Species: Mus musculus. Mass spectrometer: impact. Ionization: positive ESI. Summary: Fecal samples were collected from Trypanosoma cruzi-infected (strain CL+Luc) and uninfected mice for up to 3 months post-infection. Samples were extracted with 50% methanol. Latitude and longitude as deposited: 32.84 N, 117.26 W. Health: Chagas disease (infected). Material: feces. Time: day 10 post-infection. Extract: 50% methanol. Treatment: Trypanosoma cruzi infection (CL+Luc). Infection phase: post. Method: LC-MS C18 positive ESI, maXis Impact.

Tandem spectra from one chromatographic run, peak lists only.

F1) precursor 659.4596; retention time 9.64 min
653.411/0.463,
622.423/0.281,
621.420/0.630,
595.367/0.363,
563.377/0.596,
537.325/0.339,
512.328/0.440,
505.336/0.805,
483.308/0.391,
454.285/0.353,
448.296/0.285,
447.294/1.000,
438.291/0.241,
433.277/0.241,
425.263/0.386,
421.243/0.310,
409.270/0.259,
396.243/0.372,
389.254/0.698,
371.242/0.271,
363.200/0.409,
331.212/0.339,
313.202/0.433,
305.157/0.272,
233.179/0.272,
177.116/0.392,
175.137/0.711,
157.126/0.370,
157.109/0.258,
133.090/0.507,
117.096/0.966,
115.080/0.323,
99.086/0.320,
89.065/0.273,
87.050/0.252

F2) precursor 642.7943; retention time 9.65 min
639.762/0.189,
639.421/0.388,
621.417/0.365,
609.383/0.315,
607.401/0.232,
563.379/0.446,
551.341/0.242,
549.363/0.248,
535.344/0.195,
505.336/0.624,
493.301/0.267,
491.318/0.216,
490.317/0.279,
477.305/0.222,
461.291/0.258,
447.295/0.683,
435.260/0.253,
433.277/0.317,
389.253/0.511,
377.217/0.261,
371.245/0.202,
331.210/0.263,
319.175/0.221,
313.203/0.198,
233.178/0.321,
175.137/0.861,
157.127/0.434,
133.091/0.459,
117.096/1.000,
115.080/0.330,
99.085/0.326,
89.065/0.271,
87.049/0.300

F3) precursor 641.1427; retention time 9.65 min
639.420/0.653,
639.169/0.457,
639.090/0.330,
638.918/0.285,
638.753/0.225,
621.422/0.424,
609.383/0.422,
593.389/0.215,
563.378/0.540,
551.340/0.274,
549.364/0.216,
519.336/0.217,
505.337/0.615,
493.300/0.297,
491.316/0.279,
461.295/0.313,
447.295/0.790,
435.259/0.355,
433.279/0.235,
403.251/0.339,
389.252/0.586,
380.248/0.214,
377.219/0.287,
374.230/0.231,
331.211/0.215,
313.203/0.212,
233.178/0.386,
175.137/0.729,
157.127/0.367,
151.089/0.225,
133.089/0.295,
117.096/1.000,
115.080/0.325,
99.086/0.300,
89.065/0.320,
87.049/0.302

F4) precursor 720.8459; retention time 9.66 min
718.141/0.189,
717.807/0.362,
717.475/0.258,
711.452/0.227,
709.473/0.183,
697.435/0.205,
695.457/0.221,
668.435/0.215,
667.425/0.195,
637.417/0.173,
609.384/0.205,
593.390/0.283,
565.356/0.172,
535.345/0.195,
507.316/0.174,
493.303/0.168,
477.304/0.208,
463.289/0.175,
449.275/0.202,
418.261/0.181,
417.266/0.223,
405.248/0.218,
391.230/0.200,
333.191/0.182,
233.178/0.434,
177.116/0.345,
175.137/0.855,
157.126/0.417,
151.091/0.193,
133.091/0.481,
117.096/1.000,
115.081/0.301,
99.086/0.403,
89.065/0.267,
87.050/0.339

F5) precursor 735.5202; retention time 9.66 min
732.482/0.344,
732.149/0.544,
731.815/0.411,
723.481/0.164,
709.476/0.188,
695.457/0.180,
681.440/0.211,
679.463/0.223,
665.448/0.163,
637.416/0.195,
621.419/0.198,
607.399/0.193,
579.376/0.169,
563.375/0.243,
549.362/0.173,
535.346/0.170,
505.335/0.230,
491.315/0.233,
447.292/0.320,
433.273/0.189,
432.279/0.168,
393.210/0.181,
391.233/0.161,
331.208/0.174,
233.178/0.488,
177.116/0.497,
175.137/0.792,
166.093/0.195,
157.127/0.571,
144.081/0.268,
133.091/0.594,
117.096/1.000,
115.080/0.491,
99.085/0.505,
89.065/0.435,
87.050/0.315

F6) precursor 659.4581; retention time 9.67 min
653.414/0.423,
622.427/0.242,
621.421/0.587,
595.367/0.305,
564.383/0.227,
563.379/0.611,
541.348/0.313,
512.328/0.286,
505.336/0.524,
483.307/0.366,
454.286/0.342,
448.301/0.247,
447.294/1.000,
438.291/0.238,
425.766/0.229,
425.267/0.422,
421.242/0.287,
396.246/0.419,
389.253/0.814,
380.247/0.243,
371.240/0.242,
367.223/0.308,
363.202/0.448,
351.226/0.228,
331.212/0.281,
313.201/0.286,
305.160/0.227,
233.179/0.333,
186.128/0.268,
177.116/0.298,
175.138/0.414,
157.108/0.265,
133.091/0.357,
117.095/0.879,
115.080/0.297,
99.085/0.330

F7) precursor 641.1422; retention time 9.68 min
639.418/0.434,
639.089/0.483,
638.756/0.408,
621.422/0.490,
609.384/0.405,
607.401/0.198,
563.376/0.521,
551.342/0.327,
519.334/0.215,
506.341/0.198,
505.337/0.751,
493.301/0.323,
461.799/0.194,
461.291/0.319,
448.297/0.243,
447.295/0.890,
435.259/0.316,
433.278/0.257,
432.272/0.301,
409.271/0.251,
403.250/0.266,
389.252/0.782,
377.219/0.356,
351.229/0.198,
331.211/0.198,
313.201/0.315,
233.178/0.312,
175.137/0.693,
157.127/0.446,
151.090/0.201,
133.091/0.406,
117.096/1.000,
115.081/0.254,
99.086/0.372,
89.065/0.211,
87.050/0.293

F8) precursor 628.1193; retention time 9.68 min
624.753/0.222,
623.400/0.376,
621.420/0.414,
565.360/0.316,
563.376/0.455,
507.314/0.294,
505.336/0.599,
497.324/0.250,
491.319/0.347,
468.297/0.236,
449.275/0.386,
447.295/0.738,
439.781/0.220,
439.280/0.233,
433.279/0.259,
419.263/0.249,
391.232/0.334,
389.253/0.801,
331.211/0.283,
313.202/0.271,
233.177/0.476,
177.117/0.249,
175.136/0.661,
157.126/0.432,
133.090/0.371,
117.096/1.000,
115.080/0.294,
108.091/0.231,
99.085/0.290,
89.065/0.233,
87.050/0.323

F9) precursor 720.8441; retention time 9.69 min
718.141/0.159,
717.807/0.234,
717.475/0.266,
717.138/0.174,
711.457/0.158,
695.457/0.183,
681.447/0.163,
679.467/0.160,
651.429/0.207,
639.394/0.160,
637.417/0.179,
621.420/0.202,
609.384/0.161,
593.386/0.228,
579.371/0.177,
563.378/0.248,
549.360/0.156,
505.333/0.172,
491.319/0.193,
477.305/0.270,
463.290/0.173,
447.291/0.252,
433.271/0.194,
389.250/0.235,
361.221/0.207,
233.178/0.345,
177.117/0.311,
175.136/0.848,
157.126/0.381,
144.081/0.207,
133.091/0.667,
117.096/1.000,
115.080/0.389,
99.086/0.389,
89.065/0.303,
87.049/0.348

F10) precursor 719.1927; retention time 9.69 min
717.473/0.638,
717.139/0.558,
716.804/0.563,
695.459/0.160,
679.460/0.257,
665.438/0.153,
637.413/0.154,
621.416/0.272,
611.365/0.178,
607.402/0.196,
593.387/0.207,
563.379/0.225,
549.358/0.209,
505.334/0.208,
491.313/0.164,
477.306/0.184,
461.293/0.159,
447.291/0.323,
433.271/0.155,
419.262/0.156,
405.246/0.177,
389.251/0.302,
375.237/0.222,
361.224/0.154,
233.177/0.385,
177.117/0.299,
175.137/0.706,
166.095/0.172,
157.126/0.363,
144.083/0.165,
133.090/0.374,
117.096/1.000,
115.081/0.523,
99.086/0.479,
89.065/0.433,
87.050/0.309

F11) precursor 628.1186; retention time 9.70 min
623.399/0.587,
622.423/0.282,
621.418/0.640,
565.362/0.436,
563.379/0.562,
507.317/0.306,
506.338/0.228,
505.338/0.811,
497.322/0.267,
491.320/0.241,
468.303/0.431,
449.274/0.437,
447.296/0.987,
439.281/0.255,
433.280/0.269,
410.258/0.218,
409.269/0.236,
391.235/0.381,
389.253/0.884,
380.246/0.242,
371.240/0.275,
333.192/0.275,
331.212/0.274,
313.202/0.269,
233.177/0.352,
186.128/0.250,
177.118/0.227,
175.137/0.724,
157.127/0.366,
133.091/0.286,
117.096/1.000,
115.080/0.430,
99.086/0.466,
87.049/0.393

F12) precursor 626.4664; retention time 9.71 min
624.746/0.361,
624.412/0.457,
624.081/0.404,
623.402/0.575,
621.421/0.548,
565.357/0.390,
563.377/0.738,
526.343/0.224,
507.315/0.305,
506.341/0.251,
505.335/0.881,
497.327/0.282,
468.303/0.358,
449.275/0.454,
448.297/0.241,
447.295/0.999,
439.281/0.271,
410.260/0.260,
391.234/0.364,
389.254/0.752,
381.239/0.294,
371.241/0.333,
333.191/0.269,
331.211/0.299,
313.202/0.379,
233.178/0.488,
186.129/0.259,
177.116/0.260,
175.137/0.634,
157.127/0.324,
157.112/0.236,
133.090/0.259,
117.096/1.000,
115.079/0.336,
99.087/0.269,
87.049/0.240

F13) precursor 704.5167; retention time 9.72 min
702.798/0.432,
702.461/0.535,
702.131/0.328,
695.456/0.195,
681.441/0.192,
679.463/0.194,
653.413/0.152,
651.433/0.209,
637.412/0.195,
623.398/0.152,
621.424/0.289,
593.385/0.159,
579.376/0.159,
563.380/0.276,
549.359/0.155,
535.344/0.238,
505.333/0.353,
463.291/0.157,
447.292/0.221,
433.280/0.203,
419.263/0.157,
395.255/0.168,
391.232/0.193,
389.252/0.222,
388.247/0.150,
291.220/0.157,
233.177/0.286,
177.117/0.279,
175.137/0.826,
157.126/0.350,
133.090/0.514,
117.096/1.000,
115.080/0.354,
99.085/0.369,
89.066/0.251,
87.050/0.304

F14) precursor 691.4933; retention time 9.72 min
688.793/0.393,
688.458/0.588,
688.126/0.296,
681.439/0.322,
667.430/0.200,
651.426/0.233,
637.417/0.320,
623.401/0.224,
609.383/0.193,
593.393/0.249,
579.372/0.215,
565.361/0.226,
563.370/0.213,
535.344/0.266,
521.329/0.262,
505.331/0.185,
493.299/0.192,
477.302/0.292,
468.299/0.205,
463.292/0.239,
419.259/0.286,
417.264/0.193,
405.248/0.330,
391.234/0.354,
361.222/0.204,
347.205/0.277,
233.178/0.360,
177.117/0.300,
175.138/0.724,
157.127/0.417,
133.090/0.565,
117.096/1.000,
115.080/0.275,
99.086/0.436,
89.065/0.283,
87.049/0.334

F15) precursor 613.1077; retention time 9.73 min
593.391/0.243,
579.372/0.383,
563.378/0.610,
521.334/0.365,
505.338/0.706,
503.320/0.205,
491.321/0.242,
475.306/0.239,
463.290/0.396,
448.296/0.223,
447.293/1.000,
446.288/0.331,
433.279/0.259,
417.267/0.226,
405.248/0.352,
389.253/0.860,
380.250/0.232,
371.244/0.242,
347.205/0.284,
331.212/0.262,
313.202/0.246,
233.178/0.293,
191.132/0.197,
186.128/0.252,
175.137/0.508,
157.127/0.350,
133.090/0.271,
117.096/0.935,
115.080/0.296,
108.091/0.286,
99.086/0.423,
89.065/0.206,
87.049/0.347

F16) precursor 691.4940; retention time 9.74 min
688.793/0.309,
688.457/0.332,
688.122/0.310,
681.445/0.231,
679.459/0.187,
667.425/0.220,
651.429/0.220,
637.416/0.264,
623.398/0.243,
609.386/0.246,
607.404/0.183,
593.391/0.255,
565.356/0.226,
563.377/0.225,
535.347/0.261,
505.332/0.294,
477.303/0.257,
463.291/0.232,
449.273/0.225,
447.293/0.256,
419.262/0.268,
405.250/0.248,
391.234/0.234,
389.252/0.262,
377.214/0.202,
233.177/0.364,
186.129/0.205,
177.116/0.347,
175.137/0.761,
157.127/0.470,
133.091/0.604,
117.096/1.000,
115.080/0.438,
99.085/0.371,
89.065/0.340,
87.050/0.238

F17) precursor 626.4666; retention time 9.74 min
624.750/0.519,
624.411/1.000,
624.081/0.852,
623.399/0.467,
622.427/0.152,
621.419/0.420,
565.355/0.321,
563.378/0.458,
507.315/0.264,
505.336/0.670,
497.323/0.155,
468.302/0.265,
449.275/0.266,
448.298/0.182,
447.295/0.914,
439.278/0.220,
410.261/0.253,
391.230/0.304,
390.260/0.152,
389.252/0.566,
381.238/0.251,
380.246/0.162,
371.244/0.198,
333.191/0.188,
331.211/0.219,
313.202/0.280,
233.179/0.375,
177.117/0.177,
175.136/0.508,
157.128/0.194,
133.090/0.171,
117.096/0.748,
115.079/0.197,
99.086/0.262,
87.049/0.167

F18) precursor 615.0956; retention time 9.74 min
579.374/0.423,
564.380/0.256,
563.377/0.727,
521.328/0.383,
506.340/0.263,
505.336/0.834,
504.330/0.307,
475.307/0.378,
463.294/0.384,
448.299/0.237,
447.295/1.000,
446.286/0.412,
433.280/0.286,
417.267/0.496,
409.268/0.221,
405.247/0.382,
390.258/0.246,
389.254/0.888,
388.247/0.373,
380.247/0.252,
371.242/0.235,
347.207/0.252,
331.212/0.341,
313.201/0.227,
233.179/0.280,
186.128/0.286,
175.138/0.625,
157.126/0.365,
133.090/0.317,
117.096/0.686,
115.079/0.219,
99.085/0.282

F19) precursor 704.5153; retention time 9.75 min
702.796/0.638,
702.462/1.000,
702.127/0.785,
697.433/0.132,
683.421/0.200,
679.465/0.349,
678.454/0.131,
625.381/0.236,
621.417/0.346,
567.337/0.170,
564.380/0.133,
563.378/0.368,
527.329/0.164,
505.335/0.405,
498.309/0.169,
469.296/0.223,
451.254/0.145,
448.299/0.144,
447.294/0.406,
440.271/0.162,
429.278/0.129,
411.251/0.178,
393.213/0.281,
389.253/0.386,
371.239/0.164,
313.200/0.129,
233.179/0.216,
177.117/0.236,
175.138/0.508,
157.126/0.335,
133.091/0.343,
117.095/0.862,
115.080/0.225,
99.086/0.299,
89.066/0.141,
87.049/0.224

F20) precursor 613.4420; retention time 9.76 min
579.372/0.356,
563.380/0.657,
521.331/0.370,
506.337/0.226,
505.335/0.703,
504.330/0.345,
503.322/0.175,
475.307/0.237,
463.289/0.378,
447.293/1.000,
446.791/0.211,
446.287/0.280,
445.280/0.174,
417.267/0.242,
409.272/0.249,
405.249/0.368,
389.254/0.798,
388.244/0.230,
380.248/0.217,
371.241/0.182,
347.208/0.244,
331.211/0.247,
313.200/0.298,
233.178/0.275,
186.127/0.174,
175.137/0.468,
157.126/0.304,
157.109/0.191,
133.089/0.273,
117.096/0.794,
115.080/0.274,
99.085/0.244

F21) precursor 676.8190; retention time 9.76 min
674.119/0.238,
673.784/0.464,
673.450/0.357,
651.431/0.385,
637.412/0.348,
623.398/0.278,
593.388/0.315,
579.370/0.234,
565.355/0.246,
563.373/0.240,
535.348/0.269,
521.328/0.241,
507.316/0.277,
505.335/0.357,
477.305/0.282,
463.290/0.389,
449.276/0.256,
447.293/0.360,
439.280/0.267,
433.278/0.213,
419.263/0.271,
405.250/0.317,
391.232/0.300,
389.251/0.292,
361.222/0.261,
233.178/0.448,
177.118/0.284,
175.138/0.793,
157.127/0.362,
133.090/0.529,
117.095/1.000,
115.080/0.484,
108.091/0.243,
99.086/0.361,
89.065/0.301,
87.050/0.253

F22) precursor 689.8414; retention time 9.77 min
688.125/0.538,
687.787/0.753,
687.452/0.772,
679.459/0.325,
665.447/0.187,
639.392/0.207,
621.416/0.393,
607.402/0.150,
593.387/0.149,
581.352/0.156,
563.375/0.397,
535.346/0.156,
534.342/0.165,
505.331/0.507,
491.321/0.195,
477.303/0.148,
476.297/0.161,
465.268/0.181,
447.291/0.547,
433.277/0.234,
419.262/0.170,
407.226/0.158,
389.250/0.376,
349.186/0.212,
331.207/0.148,
313.203/0.196,
233.179/0.353,
177.118/0.284,
175.137/0.690,
157.126/0.390,
133.090/0.456,
117.095/1.000,
115.080/0.378,
99.086/0.314,
89.064/0.198,
87.050/0.224

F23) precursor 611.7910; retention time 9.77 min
579.372/0.333,
563.377/0.512,
521.332/0.404,
506.338/0.243,
505.337/0.744,
504.327/0.220,
503.321/0.197,
475.311/0.297,
463.292/0.412,
447.296/1.000,
446.286/0.331,
438.289/0.189,
419.267/0.163,
417.264/0.251,
409.273/0.190,
405.248/0.398,
390.256/0.182,
389.253/0.732,
388.246/0.231,
380.248/0.168,
371.245/0.279,
359.225/0.166,
347.206/0.308,
331.211/0.339,
313.201/0.310,
233.178/0.305,
186.129/0.182,
175.136/0.573,
157.126/0.249,
133.091/0.255,
117.096/0.833,
115.081/0.320,
99.087/0.217,
87.050/0.172

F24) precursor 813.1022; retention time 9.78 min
796.547/0.224,
795.544/0.376,
756.842/0.186,
756.504/0.329,
756.174/0.260,
738.500/0.244,
737.503/0.652,
680.464/0.306,
679.463/0.767,
622.422/0.264,
621.418/0.765,
564.383/0.267,
563.377/0.702,
506.336/0.278,
505.336/0.922,
503.321/0.164,
448.299/0.263,
447.294/0.899,
390.256/0.175,
389.253/0.826,
371.242/0.170,
331.213/0.309,
313.202/0.191,
291.219/0.258,
244.170/0.172,
233.178/0.626,
215.149/0.218,
186.129/0.608,
175.137/0.982,
157.126/0.499,
157.108/0.400,
137.111/0.145,
117.096/1.000,
115.080/0.318,
108.091/0.191,
99.086/0.392

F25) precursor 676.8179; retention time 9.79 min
673.777/0.283,
673.446/0.233,
667.424/0.215,
665.447/0.246,
653.412/0.291,
651.428/0.245,
623.400/0.235,
622.423/0.207,
621.419/0.376,
607.402/0.209,
563.379/0.393,
549.361/0.233,
505.337/0.422,
491.317/0.234,
483.308/0.208,
447.296/0.427,
433.278/0.257,
419.260/0.261,
405.248/0.266,
391.232/0.241,
389.251/0.359,
375.236/0.207,
363.200/0.228,
331.212/0.208,
313.201/0.235,
233.178/0.355,
177.117/0.227,
175.137/0.876,
157.127/0.476,
133.090/0.550,
117.095/1.000,
115.080/0.439,
99.086/0.399,
89.065/0.396,
87.050/0.352

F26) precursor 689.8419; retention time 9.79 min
688.122/0.638,
687.787/1.000,
687.451/0.808,
679.459/0.396,
665.447/0.162,
639.394/0.299,
621.416/0.445,
581.350/0.240,
564.378/0.171,
563.373/0.646,
534.338/0.169,
523.310/0.262,
505.331/0.570,
491.324/0.166,
476.298/0.264,
465.268/0.167,
447.290/0.704,
433.278/0.185,
418.256/0.210,
409.269/0.177,
407.228/0.267,
389.249/0.563,
349.185/0.273,
331.210/0.170,
313.202/0.188,
233.181/0.329,
186.128/0.162,
177.118/0.224,
175.137/0.726,
157.126/0.298,
133.090/0.308,
117.095/0.875,
115.080/0.325,
99.085/0.256,
89.064/0.174,
87.049/0.164

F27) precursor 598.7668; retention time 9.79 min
595.392/0.232,
593.389/0.558,
564.379/0.204,
563.375/0.528,
549.364/0.202,
535.346/0.509,
511.336/0.199,
505.337/0.835,
482.318/0.298,
477.304/0.524,
453.295/0.461,
448.297/0.260,
447.293/1.000,
424.276/0.326,
419.263/0.418,
395.254/0.278,
389.253/0.784,
380.249/0.233,
371.241/0.282,
366.233/0.209,
361.223/0.265,
331.213/0.360,
313.201/0.282,
233.178/0.242,
186.127/0.278,
175.137/0.453,
157.127/0.266,
157.108/0.191,
117.096/0.923,
115.080/0.287

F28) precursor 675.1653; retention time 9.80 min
673.446/0.537,
673.111/0.573,
672.775/0.723,
665.445/0.215,
653.411/0.397,
621.419/0.434,
609.387/0.241,
595.365/0.258,
563.376/0.441,
512.331/0.231,
505.334/0.607,
491.320/0.298,
490.311/0.242,
483.305/0.227,
479.286/0.217,
454.289/0.245,
447.294/0.726,
433.277/0.302,
425.266/0.238,
421.243/0.286,
396.245/0.231,
389.252/0.487,
363.201/0.291,
313.201/0.223,
233.178/0.508,
186.128/0.228,
177.117/0.339,
175.138/1.000,
157.126/0.524,
133.090/0.501,
117.095/0.979,
115.080/0.378,
108.091/0.241,
99.086/0.344,
89.065/0.276,
87.049/0.291

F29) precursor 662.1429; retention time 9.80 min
659.440/0.225,
659.106/0.507,
658.771/0.357,
651.427/0.299,
637.412/0.307,
623.406/0.203,
621.421/0.310,
593.385/0.275,
579.376/0.213,
563.376/0.380,
535.348/0.260,
505.336/0.417,
491.321/0.247,
482.318/0.200,
477.305/0.435,
475.305/0.203,
463.287/0.255,
447.296/0.421,
435.257/0.236,
424.275/0.207,
419.262/0.376,
405.248/0.342,
389.253/0.359,
361.221/0.218,
233.179/0.341,
175.136/0.792,
157.125/0.430,
133.090/0.454,
117.095/1.000,
115.081/0.300,
99.086/0.408,
89.063/0.277,
87.049/0.281

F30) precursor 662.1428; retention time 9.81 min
659.103/0.245,
651.430/0.225,
637.409/0.195,
621.420/0.354,
609.383/0.207,
607.400/0.196,
593.390/0.200,
579.370/0.176,
563.375/0.385,
551.343/0.224,
549.361/0.209,
535.349/0.218,
505.334/0.450,
490.314/0.172,
477.306/0.199,
463.286/0.245,
461.293/0.181,
447.296/0.432,
433.279/0.264,
419.263/0.244,
405.248/0.229,
403.252/0.197,
389.252/0.444,
377.218/0.195,
361.222/0.178,
233.177/0.276,
175.137/0.679,
157.127/0.387,
133.090/0.366,
117.096/1.000,
115.079/0.270,
99.085/0.355,
89.064/0.173,
87.049/0.227

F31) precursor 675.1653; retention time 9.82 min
673.447/0.684,
673.110/1.000,
672.776/0.681,
665.444/0.208,
653.407/0.418,
622.424/0.216,
621.420/0.486,
595.365/0.316,
563.376/0.591,
537.326/0.245,
512.325/0.224,
505.335/0.666,
483.306/0.269,
479.284/0.236,
454.286/0.245,
447.294/0.749,
433.277/0.229,
425.266/0.257,
421.243/0.286,
409.267/0.233,
389.252/0.632,
380.248/0.229,
371.241/0.231,
363.201/0.323,
331.212/0.252,
313.201/0.239,
233.178/0.439,
186.128/0.215,
177.116/0.237,
175.136/0.811,
157.127/0.369,
133.090/0.346,
117.095/0.987,
115.080/0.433,
99.085/0.389,
87.049/0.221

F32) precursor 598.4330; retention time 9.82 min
593.385/0.533,
563.375/0.640,
535.348/0.404,
506.338/0.208,
505.335/0.741,
491.323/0.195,
482.315/0.260,
477.305/0.388,
453.297/0.390,
448.300/0.223,
447.294/0.926,
438.291/0.231,
433.280/0.250,
424.274/0.266,
419.261/0.531,
409.272/0.244,
395.253/0.249,
390.259/0.219,
389.253/1.000,
380.251/0.202,
371.242/0.252,
366.232/0.256,
361.223/0.332,
331.212/0.330,
313.200/0.256,
233.178/0.270,
186.128/0.261,
175.136/0.441,
157.126/0.209,
117.095/0.711,
108.091/0.198,
89.066/0.196

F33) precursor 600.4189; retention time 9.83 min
593.387/0.438,
564.380/0.276,
563.377/0.614,
535.344/0.378,
511.337/0.316,
506.339/0.305,
505.335/0.820,
482.314/0.412,
477.306/0.421,
467.310/0.226,
453.296/0.383,
448.299/0.246,
447.294/0.990,
433.280/0.290,
424.783/0.267,
424.275/0.297,
419.264/0.659,
395.251/0.344,
389.252/1.000,
380.246/0.238,
371.244/0.348,
361.222/0.453,
331.212/0.317,
313.201/0.426,
233.179/0.306,
186.128/0.253,
175.137/0.486,
157.127/0.270,
117.096/0.758,
99.084/0.290,
81.036/0.309

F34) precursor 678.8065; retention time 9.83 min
653.413/0.433,
622.421/0.246,
621.420/0.621,
595.368/0.322,
570.365/0.282,
564.381/0.297,
563.379/0.679,
541.348/0.351,
512.325/0.384,
505.334/0.676,
483.305/0.470,
454.284/0.389,
448.295/0.277,
447.294/1.000,
433.278/0.261,
425.264/0.458,
421.242/0.331,
409.268/0.381,
396.241/0.305,
389.253/0.709,
371.245/0.259,
363.202/0.398,
331.211/0.244,
313.202/0.312,
305.159/0.314,
233.178/0.343,
186.129/0.267,
175.137/0.634,
173.101/0.290,
157.126/0.412,
157.108/0.262,
133.091/0.456,
117.095/0.859,
115.079/0.296,
99.085/0.357,
87.049/0.263

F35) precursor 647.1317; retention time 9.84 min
645.099/0.181,
644.762/0.252,
644.435/0.367,
644.096/0.374,
637.416/0.221,
621.419/0.292,
607.400/0.192,
593.386/0.253,
565.359/0.230,
563.374/0.273,
535.346/0.281,
505.335/0.317,
491.324/0.205,
477.304/0.286,
463.290/0.204,
449.275/0.204,
447.296/0.417,
433.280/0.229,
419.264/0.323,
405.246/0.192,
389.253/0.404,
361.221/0.263,
347.209/0.176,
233.178/0.268,
175.137/0.634,
157.128/0.403,
133.090/0.362,
117.096/1.000,
115.080/0.358,
108.090/0.186,
99.085/0.274,
89.065/0.269,
87.050/0.351

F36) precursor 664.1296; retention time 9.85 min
621.420/0.796,
609.382/0.358,
607.404/0.303,
563.376/0.679,
551.340/0.312,
548.357/0.371,
519.333/0.384,
505.336/0.973,
493.300/0.322,
491.319/0.406,
490.314/0.498,
461.293/0.535,
447.293/0.991,
438.288/0.380,
435.259/0.379,
433.278/0.393,
432.272/0.469,
409.270/0.338,
403.253/0.416,
389.254/0.868,
380.246/0.299,
374.230/0.389,
371.242/0.343,
345.212/0.300,
319.174/0.321,
313.201/0.359,
233.178/0.398,
175.137/0.811,
157.126/0.438,
151.089/0.348,
133.090/0.462,
117.096/1.000,
99.085/0.419,
89.065/0.313,
87.049/0.366

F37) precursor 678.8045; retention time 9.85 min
653.411/0.425,
622.421/0.273,
621.417/0.622,
595.369/0.342,
564.380/0.278,
563.377/0.783,
541.349/0.316,
537.325/0.315,
512.328/0.385,
505.337/0.970,
483.305/0.533,
454.784/0.266,
454.284/0.476,
448.299/0.251,
447.294/1.000,
438.292/0.356,
425.263/0.447,
421.242/0.373,
409.267/0.323,
396.243/0.320,
389.253/0.858,
380.248/0.337,
367.224/0.325,
363.202/0.451,
351.226/0.260,
331.211/0.333,
313.201/0.347,
305.160/0.258,
186.129/0.305,
175.137/0.680,
157.126/0.396,
133.090/0.412,
117.095/0.936,
115.080/0.294,
99.086/0.376

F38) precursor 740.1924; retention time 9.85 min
737.493/0.381,
737.156/0.443,
736.820/0.365,
736.487/0.324,
725.472/0.205,
695.456/0.283,
681.439/0.173,
667.425/0.187,
651.428/0.301,
639.396/0.167,
623.398/0.180,
621.417/0.179,
609.386/0.170,
593.389/0.224,
563.374/0.199,
549.353/0.172,
535.348/0.252,
505.325/0.189,
463.289/0.189,
461.294/0.165,
447.289/0.248,
439.279/0.205,
419.264/0.183,
405.252/0.176,
389.247/0.227,
233.179/0.356,
177.117/0.391,
175.138/0.804,
157.126/0.414,
144.081/0.168,
133.090/0.552,
117.096/1.000,
115.080/0.418,
99.086/0.482,
89.065/0.335,
87.049/0.260

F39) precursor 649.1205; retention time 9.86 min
637.413/0.281,
623.402/0.403,
621.419/0.551,
607.408/0.290,
593.390/0.285,
563.375/0.538,
526.338/0.307,
507.316/0.341,
505.337/0.768,
491.324/0.342,
477.304/0.305,
468.299/0.311,
449.275/0.412,
447.294/0.875,
439.282/0.444,
433.280/0.316,
424.277/0.280,
410.258/0.325,
409.268/0.275,
395.252/0.295,
391.230/0.289,
389.252/0.619,
371.242/0.263,
331.210/0.325,
233.178/0.427,
177.116/0.273,
175.137/0.803,
157.126/0.512,
133.091/0.393,
117.096/1.000,
115.080/0.369,
99.086/0.317,
87.050/0.313,
81.037/0.262

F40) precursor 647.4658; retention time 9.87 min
644.433/0.315,
644.093/0.260,
623.401/0.481,
621.420/0.551,
607.401/0.234,
565.358/0.400,
563.378/0.532,
526.344/0.228,
507.316/0.379,
505.336/0.845,
491.320/0.279,
477.307/0.260,
468.301/0.276,
449.275/0.377,
447.295/0.860,
439.280/0.305,
433.278/0.286,
410.261/0.228,
405.249/0.249,
391.234/0.401,
389.252/0.748,
331.213/0.240,
233.178/0.476,
175.137/0.819,
157.126/0.427,
133.091/0.265,
117.096/1.000,
115.080/0.347,
99.085/0.480,
87.049/0.307
